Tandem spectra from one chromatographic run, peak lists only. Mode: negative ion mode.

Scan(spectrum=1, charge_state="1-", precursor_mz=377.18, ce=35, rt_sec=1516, peaks=[
    (148.87,2),
    (161.04,2),
    (177.99,3),
    (178.88,5),
    (295.14,3),
    (308.85,3),
    (317.02,4),
    (329.71,3),
    (331.07,100),
    (332.16,13),
    (333.05,3),
    (333.94,7),
    (359.88,2)
])

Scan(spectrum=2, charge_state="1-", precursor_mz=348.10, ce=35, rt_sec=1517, peaks=[
    (206.98,99),
    (208.09,3),
    (278.97,2),
    (290.88,27),
    (304.03,100),
    (305.05,6)
])

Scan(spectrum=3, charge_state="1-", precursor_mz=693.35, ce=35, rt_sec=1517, peaks=[
    (365.17,4),
    (407.22,4),
    (449.39,2),
    (529.25,100),
    (530.20,31),
    (531.27,3),
    (571.23,22),
    (572.21,7),
    (583.20,3)
])

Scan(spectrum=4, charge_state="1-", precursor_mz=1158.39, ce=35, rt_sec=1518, peaks=[
    (355.04,5),
    (397.03,6),
    (632.91,35),
    (633.95,8),
    (692.87,55),
    (693.96,11),
    (735.06,10),
    (776.95,18),
    (777.83,5),
    (794.88,25),
    (796.01,4),
    (854.94,85),
    (855.97,21),
    (897.15,8),
    (938.90,11),
    (956.97,15),
    (1016.99,100),
    (1018.06,36)
])

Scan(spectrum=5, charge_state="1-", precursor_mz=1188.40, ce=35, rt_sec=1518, peaks=[
    (662.93,42),
    (664.06,6),
    (722.82,47),
    (723.93,10),
    (765.13,13),
    (766.01,5),
    (807.07,16),
    (824.97,29),
    (826.08,10),
    (884.95,61),
    (885.96,14),
    (927.22,9),
    (968.93,10),
    (970.09,6),
    (987.03,23),
    (988.06,6),
    (1046.99,100),
    (1048.13,29)
])

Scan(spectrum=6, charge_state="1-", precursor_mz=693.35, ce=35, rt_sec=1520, peaks=[
    (365.19,4),
    (407.34,6),
    (529.28,100),
    (530.24,32),
    (531.33,4),
    (571.20,23),
    (572.24,7),
    (583.29,4)
])

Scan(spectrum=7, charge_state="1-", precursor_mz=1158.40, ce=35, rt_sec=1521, peaks=[
    (354.97,5),
    (632.94,40),
    (634.03,5),
    (692.90,50),
    (693.85,13),
    (734.98,12),
    (776.88,18),
    (778.05,4),
    (794.97,25),
    (796.02,6),
    (854.90,91),
    (855.98,21),
    (897.07,8),
    (938.98,12),
    (957.00,17),
    (958.04,4),
    (1017.05,100),
    (1018.03,29)
])

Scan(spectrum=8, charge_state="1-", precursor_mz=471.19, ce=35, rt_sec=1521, peaks=[
    (202.87,6),
    (220.72,58),
    (263.04,11),
    (282.68,8),
    (305.07,11),
    (309.02,11),
    (328.71,6),
    (334.02,8),
    (364.69,7),
    (367.01,7),
    (380.03,8),
    (406.87,17),
    (411.77,6),
    (424.30,88),
    (425.04,100),
    (425.85,20),
    (426.78,11),
    (438.04,7)
])

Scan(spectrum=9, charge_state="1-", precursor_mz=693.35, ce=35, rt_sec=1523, peaks=[
    (365.31,3),
    (407.25,5),
    (529.26,100),
    (530.25,32),
    (531.34,3),
    (571.25,23),
    (572.20,8),
    (583.23,3)
])

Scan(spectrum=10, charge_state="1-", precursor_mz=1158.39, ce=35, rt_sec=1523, peaks=[
    (397.06,4),
    (632.93,27),
    (634.01,7),
    (692.89,45),
    (694.00,11),
    (735.09,10),
    (776.92,21),
    (778.00,5),
    (795.01,20),
    (796.06,6),
    (854.90,73),
    (856.01,22),
    (897.08,7),
    (939.09,6),
    (956.99,25),
    (958.12,5),
    (1017.03,100),
    (1018.12,29)
])

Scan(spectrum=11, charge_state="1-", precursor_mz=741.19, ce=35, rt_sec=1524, peaks=[
    (254.99,9),
    (270.98,21),
    (271.99,5),
    (272.96,5),
    (299.98,100),
    (300.91,59),
    (343.13,20),
    (344.04,5),
    (475.00,17),
    (572.99,7),
    (591.03,48),
    (592.09,11),
    (609.05,94),
    (610.20,37),
    (693.37,6),
    (716.22,7),
    (721.91,5),
    (723.07,7)
])

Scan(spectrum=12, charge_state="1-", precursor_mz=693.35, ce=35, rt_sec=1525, peaks=[
    (365.26,3),
    (407.20,5),
    (529.25,100),
    (530.26,32),
    (531.32,3),
    (555.19,2),
    (571.26,24),
    (572.29,7),
    (583.28,3)
])

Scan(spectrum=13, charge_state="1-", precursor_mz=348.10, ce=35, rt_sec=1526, peaks=[
    (207.00,97),
    (208.08,3),
    (278.95,3),
    (290.86,26),
    (303.98,100),
    (305.06,6)
])

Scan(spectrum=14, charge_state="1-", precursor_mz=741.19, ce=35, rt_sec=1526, peaks=[
    (255.01,6),
    (270.93,26),
    (273.16,5),
    (282.97,5),
    (299.97,100),
    (301.02,67),
    (302.06,7),
    (325.15,8),
    (343.04,25),
    (475.09,21),
    (476.04,5),
    (573.02,8),
    (591.12,53),
    (592.03,17),
    (609.02,95),
    (610.14,22),
    (716.50,12),
    (723.01,17)
])

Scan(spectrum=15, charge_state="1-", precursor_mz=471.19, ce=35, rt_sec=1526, peaks=[
    (161.01,20),
    (220.05,14),
    (220.87,95),
    (262.87,27),
    (283.10,12),
    (305.08,20),
    (306.10,15),
    (364.51,13),
    (380.43,19),
    (389.05,9),
    (403.13,24),
    (412.94,15),
    (424.25,59),
    (425.00,100),
    (426.10,17),
    (427.07,33),
    (441.99,10),
    (453.46,9)
])

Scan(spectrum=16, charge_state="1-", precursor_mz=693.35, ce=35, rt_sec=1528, peaks=[
    (365.32,3),
    (407.31,5),
    (529.28,100),
    (530.26,30),
    (531.27,3),
    (555.30,2),
    (571.24,22),
    (572.24,8),
    (583.25,4)
])

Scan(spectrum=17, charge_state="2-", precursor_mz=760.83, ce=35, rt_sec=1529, peaks=[
    (714.80,40),
    (737.63,100)
])

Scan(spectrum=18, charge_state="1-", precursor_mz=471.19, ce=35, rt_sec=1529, peaks=[
    (161.00,7),
    (220.91,100),
    (248.98,6),
    (306.23,18),
    (334.93,6),
    (352.52,9),
    (365.12,7),
    (388.22,6),
    (401.71,11),
    (402.85,12),
    (404.03,10),
    (411.75,9),
    (412.79,14),
    (424.48,78),
    (425.23,46),
    (426.18,28),
    (427.05,18),
    (434.10,8)
])

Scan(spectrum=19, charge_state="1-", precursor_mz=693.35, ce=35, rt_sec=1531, peaks=[
    (365.17,3),
    (407.29,6),
    (529.24,100),
    (530.23,32),
    (531.34,4),
    (571.21,22),
    (572.27,7),
    (583.26,3)
])

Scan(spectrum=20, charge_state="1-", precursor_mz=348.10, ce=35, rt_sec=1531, peaks=[
    (206.97,100),
    (208.08,3),
    (278.87,3),
    (290.90,27),
    (304.01,99),
    (305.03,5)
])

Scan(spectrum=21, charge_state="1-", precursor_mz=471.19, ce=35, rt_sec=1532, peaks=[
    (143.19,6),
    (160.96,16),
    (179.21,6),
    (220.85,71),
    (305.90,15),
    (308.27,6),
    (334.03,7),
    (340.90,9),
    (379.23,6),
    (403.06,19),
    (412.92,9),
    (415.03,9),
    (423.81,14),
    (424.90,100),
    (426.07,39),
    (426.92,16),
    (428.04,6),
    (439.02,6)
])

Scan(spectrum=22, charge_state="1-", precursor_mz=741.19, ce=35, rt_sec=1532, peaks=[
    (255.10,7),
    (270.96,22),
    (299.05,5),
    (300.01,100),
    (301.09,58),
    (343.03,30),
    (344.29,6),
    (475.01,22),
    (475.99,8),
    (573.01,7),
    (591.07,60),
    (592.12,11),
    (609.07,76),
    (610.16,22),
    (673.03,6),
    (697.17,6),
    (722.99,11),
    (724.23,9)
])

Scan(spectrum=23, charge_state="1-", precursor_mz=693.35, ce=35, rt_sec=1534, peaks=[
    (365.30,2),
    (407.28,5),
    (529.28,100),
    (530.27,29),
    (531.36,3),
    (555.17,3),
    (571.23,20),
    (572.31,6),
    (583.25,3)
])

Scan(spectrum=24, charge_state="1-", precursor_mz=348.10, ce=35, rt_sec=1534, peaks=[
    (206.91,100),
    (208.02,7),
    (278.94,2),
    (290.83,29),
    (304.03,96),
    (305.07,8)
])

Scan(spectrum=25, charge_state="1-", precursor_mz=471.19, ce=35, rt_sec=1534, peaks=[
    (143.01,4),
    (160.94,10),
    (220.90,74),
    (261.96,5),
    (283.03,4),
    (306.01,25),
    (307.19,4),
    (349.97,8),
    (364.73,5),
    (401.92,5),
    (402.87,10),
    (413.96,6),
    (423.69,9),
    (425.09,100),
    (426.76,29),
    (427.98,9),
    (433.85,5),
    (453.81,5)
])

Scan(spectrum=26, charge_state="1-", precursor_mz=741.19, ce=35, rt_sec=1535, peaks=[
    (255.08,5),
    (271.00,26),
    (272.05,6),
    (300.03,86),
    (301.01,78),
    (343.01,19),
    (475.08,24),
    (476.07,6),
    (546.98,6),
    (573.08,7),
    (591.04,43),
    (592.16,6),
    (595.12,7),
    (608.99,100),
    (610.02,33),
    (694.71,16),
    (697.23,5),
    (723.21,14)
])

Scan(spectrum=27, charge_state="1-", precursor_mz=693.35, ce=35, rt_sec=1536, peaks=[
    (365.30,3),
    (407.21,5),
    (529.24,100),
    (530.26,29),
    (531.33,3),
    (555.23,2),
    (571.26,21),
    (572.27,7),
    (583.25,3)
])

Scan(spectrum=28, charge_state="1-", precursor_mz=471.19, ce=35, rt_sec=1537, peaks=[
    (160.92,15),
    (220.84,83),
    (306.14,63),
    (307.05,8),
    (316.82,6),
    (321.06,4),
    (350.13,11),
    (392.12,4),
    (402.82,8),
    (403.63,4),
    (412.81,10),
    (424.19,12),
    (425.06,100),
    (425.80,8),
    (426.50,23),
    (427.12,13),
    (427.77,6),
    (439.01,5)
])

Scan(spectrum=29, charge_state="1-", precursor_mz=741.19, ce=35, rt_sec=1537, peaks=[
    (255.02,9),
    (271.02,21),
    (299.30,12),
    (300.07,100),
    (301.03,56),
    (343.05,15),
    (373.10,5),
    (475.08,20),
    (532.93,6),
    (591.04,44),
    (592.18,13),
    (595.28,5),
    (609.04,93),
    (610.08,25),
    (651.07,6),
    (672.14,7),
    (694.92,14),
    (723.14,12)
])

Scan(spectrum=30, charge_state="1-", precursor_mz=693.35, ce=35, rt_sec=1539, peaks=[
    (365.21,3),
    (407.20,5),
    (529.26,100),
    (530.25,29),
    (531.33,4),
    (555.29,2),
    (571.21,21),
    (572.20,6),
    (583.27,3),
    (675.29,2)
])

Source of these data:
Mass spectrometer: Thermo Scientific LTQ FT
Repository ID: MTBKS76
